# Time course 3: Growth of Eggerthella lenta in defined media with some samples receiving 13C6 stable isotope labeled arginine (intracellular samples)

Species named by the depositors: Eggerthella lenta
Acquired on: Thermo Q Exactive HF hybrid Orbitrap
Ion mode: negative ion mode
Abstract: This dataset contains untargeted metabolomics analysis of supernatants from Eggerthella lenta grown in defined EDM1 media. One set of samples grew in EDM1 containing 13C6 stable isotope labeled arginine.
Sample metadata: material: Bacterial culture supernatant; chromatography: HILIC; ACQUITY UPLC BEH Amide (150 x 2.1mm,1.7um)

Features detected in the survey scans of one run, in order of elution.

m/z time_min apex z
136.892 10.05 4.4e4 -
102.932 10.05 2.1e4 -
408.968 10.06 1.2e5 1
197.895 10.06 5.6e4 1
336.878 10.06 1.7e4 -
179.056 10.07 6.4e4 -
96.988 10.07 3.3e4 -
116.072 10.08 1.6e5 -
130.051 10.08 1.5e5 -
98.025 10.08 9.3e4 -
292.924 10.08 3.1e4 -
267.012 10.08 1.7e4 -
77.751 10.08 1.7e4 -
332.984 10.09 4.0e4 -
410.927 10.11 4.1e4 1
61.997 10.11 3.0e4 -
430.962 10.11 2.8e4 -
160.976 10.11 2.5e4 -
222.044 10.11 2.4e4 -
114.020 10.11 1.9e4 -
198.894 10.11 1.7e4 -
142.929 10.12 4.5e4 -
115.943 10.12 2.2e4 -
96.987 10.15 2.5e4 -
158.979 10.16 1.7e5 -
194.946 10.16 1.7e5 -
176.936 10.16 5.8e4 -
96.952 10.16 2.8e4 -
195.906 10.16 2.1e4 -
294.871 10.16 2.0e4 -
210.950 10.16 1.8e4 -
248.922 10.17 9.4e4 1
213.880 10.17 7.6e4 -
160.936 10.17 5.0e4 -
117.919 10.17 4.0e4 -
171.911 10.17 2.4e4 -
116.905 10.17 1.9e4 -
154.928 10.17 1.5e4 -
314.906 10.19 4.6e4 -
102.949 10.19 2.3e4 -
